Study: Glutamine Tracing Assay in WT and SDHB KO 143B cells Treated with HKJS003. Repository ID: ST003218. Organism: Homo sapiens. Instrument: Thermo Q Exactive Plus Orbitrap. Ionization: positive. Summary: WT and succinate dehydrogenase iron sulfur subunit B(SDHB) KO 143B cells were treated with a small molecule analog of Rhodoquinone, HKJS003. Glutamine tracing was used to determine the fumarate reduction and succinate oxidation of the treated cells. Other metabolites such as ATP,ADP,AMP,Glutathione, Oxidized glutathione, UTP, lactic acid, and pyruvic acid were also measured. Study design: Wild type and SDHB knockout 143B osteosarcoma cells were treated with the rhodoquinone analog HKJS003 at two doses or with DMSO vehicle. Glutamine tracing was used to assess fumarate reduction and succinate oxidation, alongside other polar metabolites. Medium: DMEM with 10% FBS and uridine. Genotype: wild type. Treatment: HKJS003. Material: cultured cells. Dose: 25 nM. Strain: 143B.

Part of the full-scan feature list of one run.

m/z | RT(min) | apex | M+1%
212.053 | 8.46 | 2.8e5 | -
157.170 | 8.46 | 2.6e5 | -
178.059 | 8.46 | 1.9e5 | -
159.157 | 8.46 | 1.8e5 | -
193.081 | 8.46 | 1.8e5 | -
204.134 | 8.46 | 1.4e5 | -
117.066 | 8.46 | 1.4e5 | -
258.145 | 8.46 | 1.3e5 | -
194.078 | 8.46 | 1.2e5 | -
241.143 | 8.46 | 1.2e5 | -
118.065 | 8.46 | 1.1e5 | -
235.129 | 8.46 | 1.1e5 | -
345.126 | 8.46 | 1.0e5 | -
183.149 | 8.46 | 9.3e4 | -
120.045 | 8.46 | 8.5e4 | -
209.033 | 8.46 | 7.7e4 | -
324.217 | 8.46 | 7.2e4 | -
191.068 | 8.49 | 2.8e5 | -
172.060 | 8.49 | 2.1e5 | -
218.067 | 8.49 | 2.0e5 | -
72.045 | 8.49 | 1.5e5 | -
329.193 | 8.49 | 1.4e5 | -
240.145 | 8.49 | 1.0e5 | -
323.145 | 8.49 | 8.0e4 | -
192.138 | 8.49 | 7.9e4 | -
267.098 | 8.51 | 1.4e5 | -
357.072 | 8.51 | 1.3e5 | -
358.069 | 8.51 | 7.9e4 | -
394.352 | 8.51 | 6.0e4 | -
298.957 | 8.53 | 1.1e5 | -
109.076 | 8.53 | 9.5e4 | -
167.107 | 8.53 | 7.2e4 | -
108.081 | 8.53 | 7.0e4 | -
115.095 | 8.53 | 6.3e4 | -
213.160 | 8.53 | 5.7e4 | -
206.154 | 8.53 | 5.5e4 | -
151.063 | 8.56 | 3.1e5 | -
150.060 | 8.56 | 2.2e5 | -
276.196 | 8.56 | 2.2e5 | -
172.116 | 8.56 | 1.7e5 | -
125.038 | 8.56 | 1.6e5 | -
276.155 | 8.56 | 1.5e5 | -
637.157 | 8.56 | 1.3e5 | 64
416.374 | 8.56 | 1.3e5 | -
288.075 | 8.56 | 9.1e4 | -
91.055 | 8.56 | 8.6e4 | -
338.083 | 8.56 | 8.6e4 | -
664.145 | 8.56 | 7.8e4 | -
132.066 | 8.56 | 7.4e4 | -
241.180 | 8.56 | 5.9e4 | -
169.134 | 8.56 | 5.3e4 | -
146.980 | 8.58 | 3.5e5 | -
76.022 | 8.58 | 2.0e5 | -
337.084 | 8.58 | 1.8e5 | -
642.174 | 8.58 | 1.7e5 | -
103.087 | 8.58 | 1.6e5 | -
519.179 | 8.58 | 1.5e5 | -
156.084 | 8.58 | 1.2e5 | -
190.107 | 8.58 | 1.1e5 | -
625.207 | 8.58 | 8.8e4 | -
156.150 | 8.58 | 8.2e4 | -
120.102 | 8.58 | 8.2e4 | -
150.091 | 8.58 | 7.8e4 | -
386.069 | 8.58 | 7.7e4 | -
665.151 | 8.58 | 7.0e4 | -
138.103 | 8.58 | 6.2e4 | -
541.161 | 8.58 | 5.1e4 | -
87.045 | 8.60 | 3.4e5 | -
620.192 | 8.60 | 3.3e5 | -
621.190 | 8.60 | 3.3e5 | 38
155.081 | 8.60 | 3.0e5 | -
615.175 | 8.60 | 2.8e5 | 45
101.060 | 8.60 | 2.8e5 | -
86.045 | 8.60 | 2.5e5 | -
643.173 | 8.60 | 2.2e5 | 44
626.206 | 8.60 | 1.4e5 | -
238.076 | 8.60 | 1.3e5 | -
202.180 | 8.60 | 1.3e5 | -
349.057 | 8.60 | 9.4e4 | -
659.139 | 8.60 | 7.1e4 | -
482.406 | 8.60 | 7.1e4 | -
139.050 | 8.60 | 6.7e4 | -
619.183 | 8.60 | 6.6e4 | -
273.175 | 8.60 | 5.3e4 | -
352.061 | 8.63 | 3.7e5 | 20
100.022 | 8.63 | 3.4e5 | -
162.022 | 8.63 | 3.3e5 | -
334.079 | 8.63 | 2.4e5 | -
524.196 | 8.63 | 1.8e5 | 41
348.044 | 8.63 | 1.5e5 | -
291.065 | 8.63 | 1.5e5 | -
108.084 | 8.63 | 1.2e5 | -
239.073 | 8.63 | 1.0e5 | -
388.342 | 8.63 | 8.6e4 | -
77.022 | 8.63 | 8.4e4 | -
157.097 | 8.63 | 7.9e4 | -
157.074 | 8.65 | 2.7e5 | -
333.177 | 8.65 | 2.5e5 | -
194.085 | 8.65 | 1.8e5 | -
105.065 | 8.65 | 1.8e5 | -
93.045 | 8.65 | 1.5e5 | -
347.044 | 8.65 | 1.4e5 | -
109.102 | 8.65 | 9.7e4 | -
126.067 | 8.65 | 6.9e4 | -
136.058 | 8.68 | 2.5e5 | -
233.059 | 8.68 | 2.3e5 | -
200.184 | 8.68 | 2.2e5 | -
129.085 | 8.68 | 1.8e5 | -
175.090 | 8.68 | 1.3e5 | -
758.222 | 8.68 | 1.3e5 | -
148.097 | 8.68 | 1.1e5 | -
100.076 | 8.70 | 3.8e5 | -
103.059 | 8.70 | 3.7e5 | -
242.077 | 8.70 | 1.9e5 | -
239.139 | 8.70 | 1.3e5 | -
568.185 | 8.70 | 1.3e5 | -
128.071 | 8.70 | 1.3e5 | -
114.128 | 8.70 | 8.1e4 | -
150.076 | 8.70 | 8.0e4 | -
403.132 | 8.72 | 3.7e5 | -
76.040 | 8.72 | 3.6e5 | -
298.097 | 8.72 | 2.1e5 | -
340.028 | 8.72 | 2.0e5 | -
177.077 | 8.72 | 1.9e5 | -
106.063 | 8.72 | 1.8e5 | -
131.034 | 8.72 | 1.8e5 | -
79.042 | 8.72 | 1.5e5 | -
251.021 | 8.72 | 1.3e5 | -
372.319 | 8.72 | 1.1e5 | -
363.188 | 8.72 | 1.1e5 | -
82.057 | 8.72 | 1.0e5 | -
139.087 | 8.72 | 9.6e4 | -
175.084 | 8.75 | 3.7e5 | -
518.156 | 8.75 | 2.9e5 | -
113.071 | 8.75 | 2.5e5 | -
519.154 | 8.75 | 1.9e5 | -
136.022 | 8.75 | 1.3e5 | -
126.092 | 8.75 | 1.1e5 | -
284.033 | 8.77 | 2.9e5 | -
264.048 | 8.77 | 2.5e5 | -
263.050 | 8.77 | 2.1e5 | -
148.066 | 8.77 | 1.7e5 | -
491.157 | 8.77 | 1.6e5 | -
120.081 | 8.77 | 1.4e5 | -
184.038 | 8.79 | 2.4e5 | -
184.105 | 8.79 | 2.0e5 | -
174.149 | 8.79 | 9.7e4 | -
184.026 | 8.82 | 1.3e5 | -
94.046 | 8.82 | 1.3e5 | -
449.089 | 8.84 | 3.3e5 | -
179.126 | 8.84 | 2.0e5 | -
405.096 | 8.86 | 2.6e5 | -
98.061 | 8.86 | 1.8e5 | -
469.657 | 8.89 | 3.2e5 | -
592.162 | 8.89 | 3.0e5 | -
395.599 | 8.89 | 2.6e5 | -
480.654 | 8.89 | 2.6e5 | -
91.784 | 8.89 | 2.3e5 | -
156.042 | 8.89 | 1.9e5 | -
561.194 | 8.89 | 1.8e5 | -
390.103 | 8.89 | 1.6e5 | -
308.579 | 8.89 | 1.2e5 | -
139.055 | 8.89 | 1.2e5 | -
91.030 | 8.89 | 1.1e5 | -
246.080 | 8.89 | 8.5e4 | -
97.108 | 8.89 | 7.3e4 | -
578.228 | 8.91 | 3.3e5 | -
304.187 | 8.91 | 2.7e5 | -
265.080 | 8.91 | 2.2e5 | -
297.589 | 8.91 | 2.2e5 | -
88.022 | 8.91 | 1.4e5 | -
143.154 | 8.91 | 1.3e5 | -
134.045 | 8.91 | 1.3e5 | -
121.088 | 8.91 | 1.3e5 | -
400.112 | 8.91 | 1.2e5 | -
105.045 | 8.91 | 1.1e5 | -
286.591 | 8.93 | 2.2e5 | -
147.076 | 8.93 | 1.4e5 | -
155.129 | 8.96 | 3.5e5 | -
184.121 | 8.96 | 1.6e5 | -
87.100 | 8.96 | 1.4e5 | -
336.140 | 8.98 | 1.4e5 | -
94.046 | 8.98 | 8.5e4 | -
184.096 | 9.01 | 3.2e5 | -
87.094 | 9.01 | 8.2e4 | -
139.988 | 9.01 | 5.5e4 | -
98.985 | 9.03 | 3.8e5 | -
184.156 | 9.03 | 2.0e5 | -
417.091 | 9.03 | 1.3e5 | -
179.049 | 9.03 | 7.8e4 | -
813.136 | 9.05 | 1.2e5 | 66
467.065 | 9.05 | 7.9e4 | -
263.055 | 9.08 | 2.0e5 | -
431.028 | 9.08 | 6.6e4 | -
289.976 | 9.08 | 5.9e4 | -
185.128 | 9.08 | 5.9e4 | -
482.405 | 9.08 | 5.3e4 | -
289.144 | 9.10 | 1.7e5 | -
216.015 | 9.10 | 1.6e5 | -
234.025 | 9.10 | 1.3e5 | -
228.171 | 9.10 | 8.9e4 | -
106.053 | 9.10 | 6.2e4 | -
315.103 | 9.10 | 4.7e4 | -
423.079 | 9.13 | 1.3e5 | -
819.125 | 9.13 | 1.3e5 | 68
213.040 | 9.13 | 1.1e5 | -
325.043 | 9.13 | 5.6e4 | -
169.098 | 9.13 | 3.8e4 | -
625.116 | 9.15 | 3.8e5 | 63
132.077 | 9.15 | 3.1e5 | -
169.063 | 9.15 | 2.2e5 | -
616.045 | 9.15 | 1.4e5 | -
109.029 | 9.15 | 9.7e4 | -
387.153 | 9.15 | 8.5e4 | -
316.056 | 9.15 | 7.3e4 | -
82.014 | 9.15 | 6.8e4 | -
633.075 | 9.15 | 5.2e4 | -
118.091 | 9.15 | 5.1e4 | -
154.990 | 9.15 | 4.8e4 | -
654.146 | 9.17 | 3.5e5 | 24
187.079 | 9.17 | 2.0e5 | -
97.029 | 9.17 | 1.7e5 | -
251.127 | 9.17 | 1.5e5 | -
250.130 | 9.17 | 1.5e5 | -
325.056 | 9.17 | 1.4e5 | -
127.052 | 9.17 | 1.4e5 | -
97.042 | 9.17 | 1.3e5 | -
407.166 | 9.17 | 1.2e5 | -
256.144 | 9.17 | 8.9e4 | -
588.076 | 9.17 | 8.2e4 | -
408.163 | 9.17 | 8.0e4 | -
290.021 | 9.17 | 8.0e4 | -
127.039 | 9.17 | 7.7e4 | -
222.116 | 9.17 | 7.4e4 | -
246.110 | 9.17 | 6.2e4 | -
99.057 | 9.17 | 5.6e4 | -
314.269 | 9.17 | 4.6e4 | -
215.158 | 9.17 | 4.2e4 | -
135.081 | 9.17 | 4.2e4 | -
245.113 | 9.20 | 3.7e5 | 13
145.063 | 9.20 | 3.1e5 | -
126.055 | 9.20 | 2.5e5 | -
757.089 | 9.20 | 1.0e5 | -
809.012 | 9.20 | 9.4e4 | -
450.067 | 9.20 | 9.4e4 | -
113.048 | 9.20 | 8.1e4 | -
112.051 | 9.20 | 8.0e4 | -
394.353 | 9.20 | 5.9e4 | -
611.185 | 9.20 | 4.4e4 | -
131.165 | 9.20 | 4.1e4 | -
110.097 | 9.20 | 4.1e4 | -
160.097 | 9.20 | 3.8e4 | -
194.085 | 9.22 | 1.4e5 | -
616.152 | 9.22 | 1.3e5 | 40
426.991 | 9.22 | 8.9e4 | -
324.059 | 9.22 | 8.5e4 | -
283.999 | 9.22 | 5.9e4 | -
163.076 | 9.22 | 4.6e4 | -
234.185 | 9.22 | 4.4e4 | -
209.033 | 9.22 | 4.4e4 | -
150.078 | 9.22 | 3.7e4 | -
159.100 | 9.22 | 3.6e4 | -
120.091 | 9.22 | 3.4e4 | -
155.129 | 9.25 | 3.8e5 | -
260.053 | 9.25 | 1.6e5 | -
340.028 | 9.25 | 1.0e5 | -
130.154 | 9.25 | 7.4e4 | -
139.076 | 9.25 | 4.9e4 | -
652.053 | 9.27 | 8.3e4 | 58
91.055 | 9.27 | 7.6e4 | -
261.078 | 9.27 | 7.2e4 | -
178.159 | 9.27 | 5.4e4 | -
132.056 | 9.27 | 5.2e4 | -
560.471 | 9.27 | 5.0e4 | -
115.070 | 9.27 | 4.7e4 | -
208.133 | 9.27 | 3.8e4 | -
288.147 | 9.29 | 1.4e5 | -
214.969 | 9.29 | 1.1e5 | -
276.119 | 9.29 | 8.6e4 | -
376.053 | 9.29 | 6.3e4 | -
389.121 | 9.29 | 5.7e4 | -
119.084 | 9.29 | 5.6e4 | -
310.087 | 9.29 | 5.1e4 | -
284.127 | 9.29 | 4.0e4 | -
168.978 | 9.29 | 3.5e4 | -
231.098 | 9.32 | 2.8e5 | -
283.130 | 9.32 | 7.9e4 | -
190.993 | 9.32 | 6.1e4 | -
241.155 | 9.32 | 5.9e4 | -
262.103 | 9.32 | 5.7e4 | -
155.107 | 9.32 | 5.0e4 | -
276.167 | 9.32 | 4.1e4 | -
561.198 | 9.32 | 3.6e4 | -
235.111 | 9.32 | 3.1e4 | -
241.031 | 9.34 | 1.8e5 | -
158.986 | 9.34 | 1.0e5 | -
191.066 | 9.34 | 8.4e4 | -
279.686 | 9.34 | 7.9e4 | -
72.045 | 9.34 | 4.9e4 | -
427.106 | 9.34 | 4.4e4 | -
275.171 | 9.37 | 2.8e5 | 15
196.010 | 9.37 | 1.8e5 | -
222.029 | 9.37 | 1.5e5 | -
256.068 | 9.37 | 7.3e4 | -
107.061 | 9.37 | 6.9e4 | -
264.146 | 9.37 | 6.4e4 | -
235.093 | 9.37 | 6.4e4 | -
157.074 | 9.37 | 5.3e4 | -
231.134 | 9.37 | 5.1e4 | -
185.129 | 9.37 | 5.0e4 | -
213.123 | 9.37 | 5.0e4 | -
124.112 | 9.37 | 4.8e4 | -
259.190 | 9.37 | 3.9e4 | -
283.153 | 9.39 | 1.7e5 | -
259.129 | 9.39 | 1.5e5 | -
482.188 | 9.39 | 9.5e4 | -
320.112 | 9.39 | 7.8e4 | -
347.167 | 9.39 | 7.5e4 | -
460.206 | 9.39 | 6.3e4 | -
487.205 | 9.39 | 5.9e4 | -
326.120 | 9.39 | 5.7e4 | -
220.133 | 9.39 | 3.8e4 | -
160.133 | 9.39 | 3.2e4 | -
250.051 | 9.41 | 2.0e5 | -
315.095 | 9.41 | 1.9e5 | -
284.172 | 9.41 | 1.7e5 | -
321.103 | 9.41 | 1.6e5 | -
312.178 | 9.41 | 1.3e5 | -
278.136 | 9.41 | 8.1e4 | -
302.132 | 9.41 | 5.8e4 | -
139.988 | 9.41 | 5.0e4 | -
180.138 | 9.41 | 4.4e4 | -
101.060 | 9.41 | 4.2e4 | -
123.117 | 9.41 | 3.8e4 | -
149.060 | 9.41 | 3.3e4 | -
234.077 | 9.44 | 3.3e5 | -
129.139 | 9.44 | 1.9e5 | -
225.173 | 9.44 | 1.9e5 | -
274.990 | 9.44 | 1.0e5 | -
178.059 | 9.44 | 9.1e4 | -
284.033 | 9.44 | 8.3e4 | -
310.188 | 9.44 | 8.2e4 | -
111.075 | 9.44 | 6.6e4 | -
203.223 | 9.44 | 6.1e4 | -
167.082 | 9.44 | 4.9e4 | -
124.044 | 9.44 | 4.7e4 | -
305.981 | 9.44 | 4.5e4 | -
186.124 | 9.44 | 3.4e4 | -
156.991 | 9.46 | 2.4e5 | -
330.073 | 9.46 | 2.1e5 | -
303.178 | 9.46 | 1.7e5 | -
128.954 | 9.46 | 1.5e5 | -
335.090 | 9.46 | 1.1e5 | -
282.182 | 9.46 | 8.6e4 | -
336.087 | 9.46 | 7.8e4 | -
176.069 | 9.46 | 7.4e4 | -
207.059 | 9.46 | 6.5e4 | -
122.007 | 9.46 | 5.4e4 | -
149.096 | 9.46 | 4.8e4 | -
253.023 | 9.46 | 4.7e4 | -
118.091 | 9.46 | 4.4e4 | -
166.046 | 9.46 | 3.5e4 | -
289.162 | 9.49 | 2.7e5 | -
261.156 | 9.49 | 1.6e5 | -
331.070 | 9.49 | 4.6e4 | -
93.045 | 9.49 | 4.6e4 | -
215.158 | 9.49 | 3.8e4 | -
253.008 | 9.51 | 8.6e4 | -
221.076 | 9.51 | 6.8e4 | -
91.054 | 9.51 | 6.0e4 | -
268.103 | 9.51 | 5.6e4 | -
237.185 | 9.51 | 4.7e4 | -
325.056 | 9.53 | 5.8e4 | -
363.999 | 9.53 | 5.2e4 | -
107.086 | 9.53 | 4.7e4 | -
255.232 | 9.53 | 3.8e4 | -
142.026 | 9.53 | 3.7e4 | -
214.107 | 9.53 | 3.5e4 | -
209.059 | 9.56 | 1.1e5 | -
130.154 | 9.56 | 8.4e4 | -
267.039 | 9.56 | 7.2e4 | -
178.036 | 9.56 | 4.6e4 | -
158.137 | 9.56 | 4.6e4 | -
342.017 | 9.56 | 4.5e4 | -
268.140 | 9.56 | 4.1e4 | -
377.229 | 9.56 | 4.0e4 | -
263.124 | 9.58 | 1.7e5 | -
357.056 | 9.58 | 1.7e5 | -
300.984 | 9.58 | 9.8e4 | -
379.916 | 9.58 | 4.1e4 | -
304.032 | 9.58 | 3.7e4 | -
259.957 | 9.58 | 3.2e4 | -
172.146 | 9.58 | 2.9e4 | -
212.212 | 9.58 | 2.9e4 | -
283.019 | 9.61 | 2.3e5 | -
357.934 | 9.61 | 1.3e5 | -
380.131 | 9.61 | 1.2e5 | -
380.858 | 9.61 | 5.5e4 | -
244.191 | 9.61 | 5.2e4 | -
191.129 | 9.61 | 4.4e4 | -
